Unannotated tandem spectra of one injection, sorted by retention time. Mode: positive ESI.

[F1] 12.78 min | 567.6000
(436.404,8%)
(439.324,8%)
(463.234,8%)
(479.344,9%)
(493.394,13%)
(505.292,11%)
(507.276,24%)
(508.372,9%)
(523.331,25%)
(531.239,13%)
(535.280,100%)
(536.277,20%)
(549.364,79%)
(550.448,16%)

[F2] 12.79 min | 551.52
(433.358,6%)
(447.418,8%)
(449.359,7%)
(463.306,8%)
(475.422,8%)
(477.318,18%)
(489.252,17%)
(491.283,25%)
(507.355,29%)
(515.354,8%)
(519.346,100%)
(520.322,8%)
(533.361,54%)
(534.334,9%)

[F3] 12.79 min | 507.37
(379.319,7%)
(403.305,8%)
(419.280,11%)
(431.176,9%)
(433.331,22%)
(445.340,14%)
(447.246,35%)
(463.332,35%)
(471.209,8%)
(474.693,14%)
(475.325,100%)
(477.398,9%)
(479.247,9%)
(489.269,72%)

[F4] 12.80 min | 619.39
(517.239,7%)
(531.391,8%)
(543.392,9%)
(545.385,21%)
(557.332,13%)
(559.261,26%)
(569.369,7%)
(575.318,29%)
(583.319,7%)
(587.401,100%)
(589.408,7%)
(591.436,9%)
(600.790,7%)
(601.398,56%)

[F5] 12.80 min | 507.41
(379.294,8%)
(419.312,10%)
(431.320,8%)
(433.359,18%)
(445.342,16%)
(447.311,25%)
(462.378,7%)
(463.317,35%)
(471.343,7%)
(474.411,28%)
(475.275,100%)
(476.326,10%)
(488.349,16%)
(489.338,69%)

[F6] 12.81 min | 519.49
(391.410,9%)
(431.326,10%)
(443.272,10%)
(445.274,17%)
(457.261,14%)
(459.310,22%)
(460.318,8%)
(469.362,9%)
(475.341,39%)
(483.366,9%)
(487.287,100%)
(488.271,18%)
(501.277,68%)
(502.363,13%)

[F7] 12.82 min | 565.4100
(419.254,5%)
(461.378,5%)
(463.512,5%)
(477.362,9%)
(489.326,8%)
(491.208,23%)
(503.414,12%)
(505.352,32%)
(521.422,28%)
(529.361,7%)
(533.315,100%)
(534.388,6%)
(535.389,6%)
(547.329,65%)

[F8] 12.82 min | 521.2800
(417.360,9%)
(433.265,9%)
(445.248,9%)
(447.329,18%)
(459.368,13%)
(461.288,30%)
(476.405,9%)
(477.293,33%)
(485.258,9%)
(488.340,20%)
(489.241,100%)
(491.343,7%)
(502.451,20%)
(503.363,63%)

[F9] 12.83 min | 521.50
(393.366,6%)
(433.365,6%)
(445.389,9%)
(447.279,12%)
(459.280,14%)
(461.287,19%)
(477.273,34%)
(478.284,8%)
(485.293,8%)
(489.228,100%)
(490.262,17%)
(491.358,5%)
(503.263,62%)
(504.323,15%)

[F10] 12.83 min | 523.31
(419.379,9%)
(421.235,11%)
(434.506,20%)
(435.456,14%)
(447.342,9%)
(449.335,26%)
(461.326,16%)
(463.411,46%)
(479.322,29%)
(487.370,8%)
(490.370,12%)
(491.391,100%)
(504.604,40%)
(505.377,60%)

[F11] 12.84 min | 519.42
(391.390,6%)
(415.429,7%)
(417.372,7%)
(431.325,9%)
(443.382,13%)
(445.409,17%)
(457.288,19%)
(459.315,33%)
(475.333,42%)
(483.255,12%)
(487.300,100%)
(489.364,11%)
(501.279,75%)
(502.407,7%)

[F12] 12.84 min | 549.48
(421.334,7%)
(445.335,7%)
(461.314,11%)
(473.378,11%)
(475.275,19%)
(487.455,15%)
(489.303,28%)
(499.307,6%)
(505.315,45%)
(513.359,9%)
(517.307,100%)
(518.335,9%)
(531.321,65%)
(532.421,6%)

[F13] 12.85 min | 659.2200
(531.428,16%)
(583.423,9%)
(585.357,13%)
(597.368,12%)
(598.503,9%)
(599.380,17%)
(614.439,14%)
(615.490,31%)
(623.389,15%)
(626.395,48%)
(627.376,100%)
(640.408,34%)
(641.387,64%)
(642.351,8%)

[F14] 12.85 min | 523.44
(395.350,7%)
(419.333,7%)
(434.410,10%)
(435.306,13%)
(449.373,18%)
(461.282,16%)
(463.363,26%)
(479.306,31%)
(487.437,11%)
(490.663,10%)
(491.295,100%)
(492.262,8%)
(504.617,19%)
(505.318,63%)

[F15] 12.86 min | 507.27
(405.297,6%)
(419.326,11%)
(431.281,7%)
(433.405,14%)
(443.351,6%)
(445.236,14%)
(447.280,32%)
(461.333,6%)
(463.420,28%)
(474.339,24%)
(475.297,100%)
(477.366,8%)
(488.579,20%)
(489.324,46%)

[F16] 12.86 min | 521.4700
(393.309,6%)
(433.388,9%)
(445.264,9%)
(447.215,14%)
(457.336,6%)
(459.274,17%)
(461.309,22%)
(471.125,6%)
(477.267,33%)
(485.264,9%)
(489.240,100%)
(490.323,15%)
(503.282,58%)
(504.272,10%)

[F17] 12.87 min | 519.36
(391.353,8%)
(431.347,8%)
(443.408,10%)
(445.368,18%)
(457.237,17%)
(459.323,31%)
(473.375,9%)
(475.394,37%)
(483.511,7%)
(487.250,100%)
(488.339,9%)
(491.294,11%)
(501.259,58%)
(502.374,7%)

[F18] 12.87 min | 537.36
(391.297,6%)
(409.392,7%)
(433.366,9%)
(449.344,8%)
(461.409,7%)
(463.352,18%)
(475.200,15%)
(477.341,26%)
(493.303,31%)
(501.368,9%)
(505.233,100%)
(507.421,6%)
(518.613,17%)
(519.413,51%)

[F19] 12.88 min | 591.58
(463.106,14%)
(487.363,7%)
(503.408,7%)
(515.305,12%)
(517.337,19%)
(529.478,18%)
(531.358,28%)
(541.466,6%)
(547.390,39%)
(555.402,9%)
(559.298,100%)
(560.379,18%)
(573.347,66%)
(574.462,14%)

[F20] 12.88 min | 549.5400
(421.371,6%)
(445.437,6%)
(447.373,5%)
(461.346,8%)
(473.349,7%)
(475.245,21%)
(487.297,19%)
(489.299,29%)
(505.298,38%)
(513.341,9%)
(517.309,100%)
(518.293,7%)
(531.305,68%)
(532.374,7%)

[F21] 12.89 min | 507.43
(379.343,7%)
(405.249,6%)
(419.291,13%)
(431.262,8%)
(433.272,14%)
(445.232,16%)
(447.307,23%)
(461.309,6%)
(463.229,34%)
(471.222,8%)
(475.273,100%)
(476.271,15%)
(489.257,55%)
(490.451,8%)

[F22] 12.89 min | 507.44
(379.231,8%)
(403.255,7%)
(405.338,7%)
(419.298,10%)
(431.291,7%)
(433.339,16%)
(445.353,18%)
(447.269,24%)
(463.259,29%)
(471.382,8%)
(475.230,100%)
(476.298,10%)
(489.308,53%)
(490.251,9%)

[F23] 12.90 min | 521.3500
(393.343,6%)
(417.258,8%)
(419.253,6%)
(433.239,12%)
(445.257,9%)
(447.304,17%)
(459.262,17%)
(461.305,27%)
(477.379,33%)
(489.236,100%)
(493.272,7%)
(502.687,7%)
(503.367,55%)
(504.427,6%)

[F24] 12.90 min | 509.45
(405.307,6%)
(421.271,9%)
(433.259,8%)
(435.287,16%)
(447.291,13%)
(449.315,28%)
(450.266,8%)
(465.284,26%)
(466.387,7%)
(473.423,10%)
(477.250,100%)
(478.288,24%)
(491.233,74%)
(492.276,15%)

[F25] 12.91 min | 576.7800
(489.376,11%)
(502.370,10%)
(503.360,22%)
(514.329,14%)
(515.326,16%)
(516.369,19%)
(517.333,26%)
(532.337,29%)
(533.358,40%)
(540.441,10%)
(544.315,90%)
(545.404,100%)
(558.372,76%)
(559.304,64%)

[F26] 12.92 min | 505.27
(373.298,10%)
(377.378,8%)
(417.252,10%)
(429.324,7%)
(431.327,25%)
(443.380,13%)
(445.286,26%)
(455.212,8%)
(461.272,44%)
(469.156,9%)
(473.200,100%)
(477.409,7%)
(486.376,8%)
(487.291,70%)

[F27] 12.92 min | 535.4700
(407.335,8%)
(431.352,6%)
(447.382,8%)
(459.326,7%)
(461.302,16%)
(473.314,15%)
(475.298,23%)
(489.326,6%)
(491.332,38%)
(499.340,8%)
(503.297,100%)
(504.308,13%)
(517.308,70%)
(518.379,11%)

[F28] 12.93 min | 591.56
(489.443,9%)
(503.450,9%)
(515.287,9%)
(517.416,22%)
(529.284,20%)
(531.312,29%)
(533.399,7%)
(547.405,36%)
(555.335,15%)
(559.291,100%)
(560.371,11%)
(563.262,7%)
(573.372,69%)
(574.389,8%)

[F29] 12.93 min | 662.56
(534.427,11%)
(588.419,11%)
(589.463,14%)
(600.536,12%)
(601.413,11%)
(602.421,16%)
(603.373,23%)
(618.449,27%)
(619.494,25%)
(626.414,11%)
(630.434,100%)
(631.395,69%)
(644.392,78%)
(645.420,41%)

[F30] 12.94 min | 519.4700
(391.255,11%)
(431.170,11%)
(443.356,7%)
(445.367,13%)
(457.318,14%)
(459.193,27%)
(475.341,42%)
(476.408,7%)
(483.407,8%)
(487.286,100%)
(488.414,20%)
(489.476,6%)
(501.300,66%)
(502.322,15%)

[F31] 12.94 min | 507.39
(379.319,6%)
(403.387,7%)
(419.252,10%)
(431.248,9%)
(433.291,16%)
(445.400,17%)
(447.258,33%)
(461.313,6%)
(463.268,34%)
(471.305,8%)
(475.222,100%)
(476.293,7%)
(477.336,8%)
(489.297,61%)

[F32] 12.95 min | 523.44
(395.305,7%)
(419.237,7%)
(434.401,9%)
(435.333,10%)
(447.385,8%)
(449.330,15%)
(461.352,14%)
(463.300,19%)
(479.422,26%)
(487.289,8%)
(491.264,100%)
(492.249,9%)
(505.234,64%)
(506.255,9%)

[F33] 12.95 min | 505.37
(377.377,7%)
(401.361,7%)
(417.273,8%)
(429.336,8%)
(431.324,19%)
(443.290,12%)
(445.232,20%)
(461.313,39%)
(469.359,8%)
(473.246,100%)
(474.413,10%)
(477.357,7%)
(487.283,61%)
(488.335,8%)

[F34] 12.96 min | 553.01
(449.306,8%)
(465.323,8%)
(478.336,13%)
(479.326,17%)
(491.248,11%)
(492.367,22%)
(493.310,38%)
(508.370,25%)
(509.338,26%)
(516.423,12%)
(520.325,88%)
(521.295,100%)
(534.393,75%)
(535.368,56%)

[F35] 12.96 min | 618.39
(542.323,11%)
(543.501,9%)
(544.448,9%)
(545.442,13%)
(556.450,15%)
(558.398,21%)
(559.280,11%)
(574.344,26%)
(575.401,14%)
(582.490,14%)
(586.229,100%)
(587.325,42%)
(600.333,69%)
(601.391,28%)

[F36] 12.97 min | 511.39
(383.301,6%)
(407.366,5%)
(423.352,8%)
(435.352,7%)
(437.218,21%)
(449.209,9%)
(451.260,25%)
(452.291,6%)
(467.354,19%)
(475.252,11%)
(479.284,100%)
(480.359,7%)
(481.329,5%)
(493.251,65%)

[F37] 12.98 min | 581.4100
(435.285,5%)
(453.338,6%)
(477.253,8%)
(493.413,9%)
(505.394,8%)
(507.306,18%)
(519.307,12%)
(521.228,33%)
(537.389,32%)
(545.304,10%)
(549.297,100%)
(550.326,6%)
(551.510,7%)
(563.354,54%)

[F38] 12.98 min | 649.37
(521.441,10%)
(561.357,8%)
(573.389,7%)
(575.486,15%)
(587.367,14%)
(589.407,20%)
(604.405,8%)
(605.401,33%)
(613.379,10%)
(616.379,38%)
(617.397,100%)
(630.410,26%)
(631.373,59%)
(632.347,6%)

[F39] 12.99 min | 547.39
(419.318,7%)
(459.415,7%)
(471.279,8%)
(473.238,19%)
(485.322,15%)
(487.271,23%)
(501.415,5%)
(503.327,39%)
(511.307,10%)
(515.276,100%)
(517.364,7%)
(519.380,6%)
(529.286,68%)
(530.387,6%)

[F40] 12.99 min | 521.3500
(393.326,7%)
(417.280,7%)
(433.359,7%)
(445.329,9%)
(447.289,19%)
(459.364,14%)
(461.257,24%)
(477.307,38%)
(485.267,9%)
(488.453,17%)
(489.319,100%)
(490.297,9%)
(503.221,76%)
(504.223,6%)

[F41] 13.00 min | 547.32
(419.355,8%)
(443.355,8%)
(459.306,8%)
(471.422,9%)
(473.240,19%)
(475.184,6%)
(485.320,18%)
(487.272,29%)
(503.325,37%)
(511.272,10%)
(515.199,100%)
(517.408,8%)
(528.648,7%)
(529.346,58%)

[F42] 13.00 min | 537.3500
(409.303,7%)
(433.319,8%)
(435.296,7%)
(449.275,10%)
(461.183,10%)
(463.297,22%)
(475.339,16%)
(477.317,33%)
(493.346,33%)
(501.282,12%)
(505.325,100%)
(506.412,6%)
(518.657,31%)
(519.394,63%)

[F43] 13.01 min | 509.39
(381.361,5%)
(405.342,7%)
(407.195,5%)
(421.332,9%)
(433.359,7%)
(435.232,23%)
(447.296,13%)
(449.277,36%)
(463.285,5%)
(465.346,25%)
(473.366,8%)
(477.314,100%)
(491.312,54%)
(492.410,7%)

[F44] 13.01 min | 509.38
(407.434,7%)
(421.285,8%)
(433.331,5%)
(435.265,18%)
(447.259,12%)
(449.333,36%)
(451.309,5%)
(459.323,7%)
(465.305,27%)
(473.418,7%)
(477.307,100%)
(478.434,6%)
(481.306,6%)
(491.259,52%)

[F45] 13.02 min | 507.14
(419.300,9%)
(431.245,10%)
(432.506,8%)
(433.285,17%)
(445.308,12%)
(446.548,8%)
(447.326,34%)
(461.306,8%)
(462.432,13%)
(463.443,30%)
(474.341,43%)
(475.269,100%)
(488.467,36%)
(489.321,55%)

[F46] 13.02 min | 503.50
(375.326,8%)
(415.303,11%)
(427.321,8%)
(429.365,16%)
(441.159,15%)
(443.338,25%)
(444.264,7%)
(459.227,50%)
(460.256,8%)
(467.314,10%)
(471.241,100%)
(472.392,16%)
(485.291,58%)
(486.373,17%)

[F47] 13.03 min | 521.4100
(393.348,8%)
(417.390,7%)
(433.314,10%)
(445.272,6%)
(447.221,17%)
(459.295,16%)
(461.308,24%)
(477.416,39%)
(485.368,6%)
(489.257,100%)
(490.342,8%)
(491.338,8%)
(503.237,62%)
(504.350,5%)

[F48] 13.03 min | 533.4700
(431.406,7%)
(445.386,12%)
(457.257,12%)
(459.333,13%)
(471.298,18%)
(473.299,24%)
(489.338,43%)
(490.316,7%)
(497.297,8%)
(501.286,100%)
(502.372,18%)
(503.343,7%)
(515.255,69%)
(516.338,13%)

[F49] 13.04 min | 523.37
(419.358,7%)
(434.461,14%)
(435.381,14%)
(447.288,6%)
(449.353,15%)
(461.275,12%)
(463.215,26%)
(479.229,28%)
(487.405,9%)
(491.315,100%)
(492.430,6%)
(504.661,29%)
(505.366,50%)
(506.341,7%)

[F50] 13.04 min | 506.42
(432.325,9%)
(433.413,10%)
(444.204,12%)
(445.281,8%)
(446.352,21%)
(447.292,13%)
(461.332,7%)
(462.364,23%)
(463.309,13%)
(470.289,9%)
(474.280,100%)
(475.294,41%)
(488.328,68%)
(489.331,32%)

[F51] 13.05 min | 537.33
(409.374,8%)
(449.443,10%)
(461.302,6%)
(463.269,18%)
(475.337,15%)
(477.291,31%)
(492.447,6%)
(493.382,32%)
(501.419,8%)
(504.326,12%)
(505.281,100%)
(507.380,6%)
(518.405,19%)
(519.315,61%)

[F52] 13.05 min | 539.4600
(411.417,6%)
(435.266,9%)
(437.265,6%)
(451.380,7%)
(465.250,20%)
(477.337,14%)
(479.175,38%)
(480.271,7%)
(495.264,27%)
(503.336,11%)
(507.266,100%)
(508.417,6%)
(521.292,63%)
(522.420,7%)

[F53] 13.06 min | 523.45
(395.295,5%)
(434.331,6%)
(435.357,11%)
(447.149,8%)
(449.282,17%)
(461.329,12%)
(463.345,23%)
(464.252,6%)
(479.279,25%)
(487.358,9%)
(491.270,100%)
(492.363,11%)
(505.274,70%)
(506.416,13%)

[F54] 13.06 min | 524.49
(437.320,11%)
(450.237,12%)
(451.287,21%)
(462.441,12%)
(463.347,17%)
(464.263,46%)
(465.281,29%)
(480.557,24%)
(481.398,21%)
(488.395,23%)
(492.209,100%)
(493.282,80%)
(506.274,70%)
(507.260,51%)

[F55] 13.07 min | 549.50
(447.230,7%)
(461.383,12%)
(473.359,10%)
(475.329,19%)
(487.407,15%)
(489.311,30%)
(503.398,7%)
(505.299,37%)
(513.260,7%)
(517.315,100%)
(518.377,9%)
(519.387,8%)
(531.312,59%)
(532.464,8%)

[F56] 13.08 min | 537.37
(409.370,5%)
(433.284,7%)
(435.147,8%)
(449.368,10%)
(461.201,9%)
(463.262,22%)
(475.315,14%)
(477.239,35%)
(491.325,5%)
(493.282,24%)
(501.186,9%)
(505.298,100%)
(507.392,6%)
(519.261,62%)

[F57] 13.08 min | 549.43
(403.125,8%)
(445.205,8%)
(461.383,8%)
(473.187,9%)
(475.381,23%)
(487.300,15%)
(489.342,40%)
(505.234,33%)
(513.346,7%)
(517.294,100%)
(518.323,9%)
(519.400,10%)
(531.279,67%)
(532.437,7%)

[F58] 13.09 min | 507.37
(379.342,7%)
(405.219,5%)
(419.215,8%)
(431.267,8%)
(433.281,19%)
(445.347,11%)
(447.330,28%)
(461.292,6%)
(463.266,36%)
(471.302,7%)
(475.260,100%)
(476.305,6%)
(477.353,6%)
(489.263,55%)

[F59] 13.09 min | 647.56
(519.281,11%)
(559.402,7%)
(571.405,7%)
(573.376,12%)
(585.407,12%)
(587.391,15%)
(597.380,8%)
(603.434,33%)
(604.445,6%)
(611.357,14%)
(615.377,100%)
(616.351,22%)
(629.363,68%)
(630.369,14%)

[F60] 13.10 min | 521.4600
(393.342,9%)
(417.434,7%)
(419.339,6%)
(433.372,8%)
(445.356,6%)
(447.328,14%)
(459.276,16%)
(461.318,19%)
(477.259,35%)
(485.320,8%)
(489.258,100%)
(490.298,10%)
(503.304,58%)
(504.307,9%)

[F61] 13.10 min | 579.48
(433.264,5%)
(475.350,7%)
(491.319,10%)
(503.365,9%)
(505.268,23%)
(517.265,15%)
(519.275,31%)
(535.361,31%)
(543.291,6%)
(547.323,100%)
(548.324,7%)
(549.444,7%)
(551.407,6%)
(561.390,51%)

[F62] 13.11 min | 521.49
(393.373,8%)
(433.308,8%)
(445.259,11%)
(447.308,11%)
(459.314,15%)
(461.259,24%)
(462.274,8%)
(471.265,7%)
(477.298,37%)
(485.204,9%)
(489.312,100%)
(490.297,16%)
(503.276,57%)
(504.391,15%)

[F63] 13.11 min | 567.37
(435.376,8%)
(453.395,8%)
(463.359,8%)
(477.294,8%)
(479.316,12%)
(493.392,28%)
(505.461,11%)
(507.322,33%)
(523.334,29%)
(531.423,10%)
(535.294,100%)
(536.298,13%)
(548.731,33%)
(549.397,51%)

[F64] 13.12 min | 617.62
(489.396,15%)
(543.362,22%)
(544.424,13%)
(555.359,16%)
(556.398,17%)
(557.325,26%)
(558.354,19%)
(573.370,53%)
(574.472,25%)
(581.303,16%)
(585.306,100%)
(586.407,59%)
(599.388,85%)
(600.383,54%)

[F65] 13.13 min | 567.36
(322.289,14%)
(435.394,37%)
(436.422,7%)
(439.300,8%)
(491.417,6%)
(493.317,17%)
(505.327,9%)
(507.196,36%)
(523.387,28%)
(531.387,9%)
(535.250,100%)
(536.327,7%)
(548.604,97%)
(549.453,59%)

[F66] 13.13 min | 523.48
(377.260,5%)
(391.278,5%)
(419.264,6%)
(435.362,13%)
(447.310,6%)
(449.318,16%)
(461.396,15%)
(463.210,27%)
(479.326,27%)
(487.337,12%)
(491.236,100%)
(492.301,9%)
(505.312,64%)
(506.299,9%)

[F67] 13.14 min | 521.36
(393.169,8%)
(433.355,8%)
(445.271,10%)
(447.328,17%)
(457.206,6%)
(459.435,17%)
(461.431,28%)
(475.295,6%)
(477.308,34%)
(485.361,6%)
(488.489,14%)
(489.330,100%)
(502.523,13%)
(503.338,56%)

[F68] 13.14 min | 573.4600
(445.280,7%)
(455.354,8%)
(485.395,8%)
(497.412,9%)
(499.235,14%)
(511.357,10%)
(512.802,7%)
(513.493,20%)
(515.481,5%)
(529.396,28%)
(537.307,13%)
(541.298,100%)
(545.320,6%)
(555.342,62%)

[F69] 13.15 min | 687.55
(559.491,13%)
(611.348,8%)
(613.474,12%)
(625.548,11%)
(627.404,18%)
(637.343,7%)
(643.472,28%)
(644.430,7%)
(651.414,17%)
(655.391,100%)
(656.444,15%)
(668.757,8%)
(669.486,52%)
(670.507,14%)

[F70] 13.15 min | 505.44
(377.320,7%)
(417.321,9%)
(429.198,10%)
(431.257,18%)
(443.376,15%)
(445.345,24%)
(447.306,7%)
(459.308,7%)
(461.303,37%)
(469.348,12%)
(473.283,100%)
(474.309,15%)
(487.297,63%)
(488.330,10%)

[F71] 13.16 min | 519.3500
(391.216,6%)
(415.281,7%)
(431.184,10%)
(443.330,9%)
(445.299,15%)
(457.310,16%)
(459.207,24%)
(475.289,36%)
(487.187,100%)
(488.286,7%)
(489.387,9%)
(500.516,9%)
(501.292,61%)
(502.341,6%)

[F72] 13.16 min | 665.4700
(537.480,10%)
(577.360,8%)
(591.390,16%)
(601.184,8%)
(603.437,13%)
(605.418,26%)
(621.379,32%)
(629.378,11%)
(632.537,21%)
(633.390,100%)
(634.339,11%)
(635.431,8%)
(646.639,19%)
(647.437,55%)

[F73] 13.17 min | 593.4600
(465.350,15%)
(489.408,6%)
(505.348,9%)
(517.346,9%)
(519.315,13%)
(531.432,19%)
(533.337,25%)
(543.357,6%)
(549.398,39%)
(557.324,12%)
(561.346,100%)
(562.342,11%)
(575.360,68%)
(576.304,8%)

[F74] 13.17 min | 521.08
(417.396,15%)
(433.404,16%)
(446.362,13%)
(447.318,25%)
(458.399,14%)
(459.308,22%)
(460.479,24%)
(461.346,41%)
(476.321,24%)
(477.289,38%)
(488.289,63%)
(489.359,100%)
(502.327,61%)
(503.416,80%)

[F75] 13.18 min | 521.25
(393.272,8%)
(433.346,10%)
(445.313,11%)
(447.299,23%)
(459.346,18%)
(460.468,10%)
(461.348,26%)
(476.305,10%)
(477.285,39%)
(485.314,10%)
(488.310,38%)
(489.235,100%)
(502.334,36%)
(503.306,69%)

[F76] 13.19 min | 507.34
(379.290,5%)
(403.328,8%)
(405.379,6%)
(419.269,10%)
(431.244,12%)
(433.299,18%)
(445.392,14%)
(447.270,27%)
(463.293,33%)
(471.343,8%)
(474.664,10%)
(475.285,100%)
(477.310,6%)
(489.237,64%)

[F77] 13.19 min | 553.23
(407.354,8%)
(449.244,11%)
(465.419,18%)
(477.310,9%)
(478.423,9%)
(479.387,24%)
(491.398,8%)
(492.371,12%)
(493.390,38%)
(509.392,28%)
(520.317,32%)
(521.287,100%)
(534.463,43%)
(535.342,69%)

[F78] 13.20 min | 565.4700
(437.411,6%)
(461.349,9%)
(475.375,5%)
(477.393,9%)
(489.260,7%)
(491.287,19%)
(503.326,14%)
(505.365,34%)
(521.391,32%)
(529.394,8%)
(533.321,100%)
(534.423,9%)
(535.436,6%)
(547.309,64%)

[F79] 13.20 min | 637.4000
(509.367,8%)
(549.398,7%)
(561.267,10%)
(563.393,16%)
(575.401,13%)
(577.386,21%)
(592.448,8%)
(593.436,30%)
(601.399,10%)
(604.513,29%)
(605.389,100%)
(606.391,9%)
(618.618,20%)
(619.427,54%)

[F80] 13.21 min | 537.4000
(449.318,7%)
(461.271,6%)
(463.412,19%)
(473.208,6%)
(475.302,13%)
(477.393,26%)
(491.353,7%)
(493.361,27%)
(501.375,8%)
(505.238,100%)
(506.315,10%)
(507.392,7%)
(519.289,80%)
(520.493,10%)

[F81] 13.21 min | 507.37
(379.270,6%)
(403.338,6%)
(419.303,8%)
(431.282,8%)
(433.280,20%)
(445.275,14%)
(447.293,30%)
(457.370,7%)
(463.340,35%)
(471.321,7%)
(474.343,8%)
(475.253,100%)
(477.390,6%)
(489.282,63%)

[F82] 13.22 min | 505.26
(377.308,10%)
(401.320,8%)
(417.361,10%)
(429.261,7%)
(431.288,19%)
(443.308,18%)
(445.249,31%)
(459.292,8%)
(461.272,52%)
(469.333,11%)
(472.519,14%)
(473.298,100%)
(486.562,10%)
(487.369,68%)

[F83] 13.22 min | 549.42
(445.316,10%)
(461.408,10%)
(473.391,10%)
(475.358,25%)
(487.365,16%)
(489.243,40%)
(499.383,8%)
(505.290,33%)
(513.386,10%)
(517.269,100%)
(518.298,7%)
(519.349,7%)
(521.314,6%)
(531.282,68%)

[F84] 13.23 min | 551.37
(423.326,6%)
(447.365,6%)
(463.337,9%)
(475.422,7%)
(477.246,19%)
(489.328,15%)
(491.274,30%)
(505.300,5%)
(507.299,26%)
(515.353,11%)
(519.254,100%)
(520.295,5%)
(532.550,10%)
(533.365,58%)

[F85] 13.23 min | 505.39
(377.319,8%)
(417.328,11%)
(429.191,13%)
(431.277,16%)
(443.302,19%)
(445.318,28%)
(461.343,48%)
(469.345,10%)
(472.431,22%)
(473.315,100%)
(475.313,8%)
(477.307,8%)
(486.554,18%)
(487.346,66%)

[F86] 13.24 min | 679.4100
(551.402,10%)
(603.410,9%)
(605.387,13%)
(617.393,14%)
(619.357,21%)
(634.579,8%)
(635.413,25%)
(643.436,11%)
(646.394,38%)
(647.415,100%)
(648.370,8%)
(660.538,29%)
(661.482,68%)
(662.433,8%)

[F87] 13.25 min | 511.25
(421.334,7%)
(423.349,7%)
(435.272,8%)
(436.461,7%)
(437.287,21%)
(450.440,7%)
(451.286,40%)
(465.303,7%)
(467.364,20%)
(475.363,8%)
(478.252,33%)
(479.282,100%)
(492.409,24%)
(493.401,54%)

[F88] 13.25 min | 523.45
(395.269,7%)
(434.425,11%)
(435.452,14%)
(447.315,8%)
(449.286,18%)
(461.299,14%)
(463.327,30%)
(479.288,27%)
(487.225,11%)
(491.241,100%)
(492.354,7%)
(493.324,8%)
(505.307,52%)
(506.429,8%)

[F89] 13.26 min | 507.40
(379.318,8%)
(405.367,5%)
(419.297,10%)
(431.448,7%)
(433.286,12%)
(445.349,17%)
(447.294,28%)
(448.310,6%)
(463.367,34%)
(471.219,6%)
(475.255,100%)
(476.338,7%)
(489.333,62%)
(490.367,8%)

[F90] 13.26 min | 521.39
(417.390,7%)
(433.211,9%)
(445.328,12%)
(447.348,22%)
(457.305,5%)
(459.388,13%)
(461.331,33%)
(471.277,7%)
(477.350,29%)
(485.377,7%)
(489.285,100%)
(491.298,6%)
(493.372,8%)
(503.243,60%)

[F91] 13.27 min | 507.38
(379.232,5%)
(403.331,7%)
(419.402,6%)
(431.304,11%)
(433.303,17%)
(445.370,14%)
(447.319,29%)
(461.354,6%)
(463.327,37%)
(471.300,9%)
(475.230,100%)
(476.282,6%)
(477.282,5%)
(489.309,56%)

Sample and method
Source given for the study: uncultured eukaryote
Acquired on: LTQ XL
Preparation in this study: Seawater dissolved organic matter extracted on PPL resin, eluted with methanol; LTQ XL mass spectrometry.
Sample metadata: material: marine dissolved organic matter from seawater; extract: PPL resin solid-phase extraction, methanol eluate; setting: pier seawater; method: LTQ XL
Data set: SIO Pierwater Marine DOM extract by PPL Resin
Accession: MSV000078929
